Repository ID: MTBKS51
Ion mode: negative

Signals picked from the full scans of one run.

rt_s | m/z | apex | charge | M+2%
1054 | 821.522 | 1.4e1 | - | -
1054 | 368.977 | 1.1e1 | - | -
1054 | 138.021 | 6.1e0 | - | -
1056 | 807.635 | 2.1e1 | - | -
1056 | 127.896 | 1.7e1 | - | -
1056 | 216.836 | 4.5e1 | - | -
1056 | 225.800 | 3.4e1 | - | -
1056 | 301.773 | 2.1e1 | - | -
1057 | 529.422 | 3.3e1 | - | -
1057 | 572.424 | 1.7e1 | - | -
1057 | 903.679 | 1.0e1 | - | -
1057 | 132.929 | 9.8e0 | - | -
1057 | 639.475 | 9.1e0 | - | -
1057 | 451.333 | 4.2e1 | - | -
1057 | 759.628 | 2.2e1 | - | -
1057 | 473.258 | 2.2e1 | - | -
1057 | 885.670 | 1.3e1 | - | -
1057 | 293.178 | 1.2e1 | - | -
1057 | 917.700 | 1.0e1 | - | -
1057 | 938.632 | 9.1e0 | - | -
1057 | 902.673 | 9.1e0 | - | -
1058 | 572.437 | 2.3e1 | - | -
1058 | 795.591 | 1.5e1 | - | -
1058 | 761.613 | 1.4e1 | - | -
1058 | 205.872 | 1.1e1 | - | -
1058 | 406.277 | 4.4e1 | - | -
1058 | 730.562 | 2.2e1 | - | -
1058 | 571.425 | 1.0e1 | - | -
1059 | 136.861 | 2.5e1 | - | -
1059 | 717.561 | 2.6e1 | - | -
1059 | 225.796 | 2.2e1 | - | -
1059 | 463.236 | 1.2e1 | - | -
1060 | 713.158 | 2.1e1 | - | -
1060 | 325.190 | 1.4e1 | - | -
1060 | 753.565 | 8.4e0 | - | -
1060 | 178.846 | 7.1e0 | - | -
1060 | 150.890 | 1.9e1 | - | -
1061 | 573.424 | 1.4e1 | - | -
1061 | 463.227 | 1.2e1 | - | -
1061 | 263.163 | 2.6e1 | - | -
1061 | 720.484 | 2.3e1 | - | -
1061 | 765.587 | 2.3e1 | - | -
1061 | 709.541 | 1.4e1 | - | -
1061 | 120.898 | 1.0e1 | - | -
1062 | 691.536 | 3.0e1 | - | -
1062 | 473.261 | 2.1e1 | - | -
1062 | 102.954 | 1.1e1 | - | -
1063 | 485.284 | 3.3e1 | - | -
1063 | 807.619 | 2.6e1 | - | -
1063 | 125.932 | 2.5e1 | - | -
1063 | 264.169 | 8.1e0 | - | -
1063 | 681.532 | 2.1e1 | - | -
1063 | 137.893 | 1.4e1 | - | -
1064 | 481.336 | 3.6e1 | - | -
1064 | 760.616 | 1.7e1 | - | -
1064 | 613.425 | 4.2e1 | - | -
1064 | 102.933 | 1.9e1 | - | -
1065 | 806.637 | 3.6e1 | - | -
1065 | 135.897 | 3.0e1 | - | -
1065 | 835.548 | 7.1e0 | - | -
1066 | 238.836 | 1.6e1 | - | -
1066 | 1014.604 | 1.5e1 | - | -
1066 | 787.482 | 9.1e0 | - | -
1067 | 709.556 | 1.9e1 | - | -
1067 | 178.847 | 1.3e1 | - | -
1067 | 182.991 | 1.2e1 | - | -
1068 | 713.507 | 1.9e1 | - | -
1071 | 157.864 | 3.0e1 | - | -
1072 | 129.869 | 3.5e1 | - | -
1073 | 242.795 | 2.5e1 | - | -
1074 | 289.798 | 3.1e1 | - | -
1074 | 589.610 | 1.7e1 | - | -
1075 | 157.867 | 3.0e1 | - | -
1075 | 679.586 | 2.9e1 | - | -
1075 | 593.593 | 1.3e1 | - | -
1075 | 667.601 | 1.8e1 | - | -
1076 | 654.632 | 3.8e1 | - | -
1076 | 369.761 | 2.0e1 | - | -
1076 | 508.715 | 2.9e1 | - | -
1076 | 414.754 | 2.7e1 | - | -
1076 | 318.794 | 2.5e1 | - | -
1076 | 724.600 | 2.3e1 | - | -
1076 | 747.548 | 2.1e1 | - | -
1076 | 663.614 | 1.9e1 | - | -
1077 | 414.761 | 4.3e1 | - | -
1077 | 613.706 | 2.5e1 | - | -
1077 | 742.563 | 2.3e1 | - | -
1077 | 178.863 | 1.7e1 | - | -
1077 | 137.901 | 1.6e1 | - | -
1077 | 420.794 | 4.4e1 | - | -
1077 | 706.601 | 2.3e1 | - | -
1077 | 254.826 | 2.1e1 | - | -
1077 | 760.577 | 2.0e1 | - | -
1077 | 101.943 | 1.9e1 | - | -
1077 | 182.861 | 1.9e1 | - | -
1077 | 835.499 | 1.3e1 | - | -
1078 | 496.714 | 3.3e1 | - | -
1078 | 533.706 | 3.3e1 | - | -
1078 | 562.689 | 3.1e1 | - | -
1078 | 467.771 | 3.0e1 | - | -
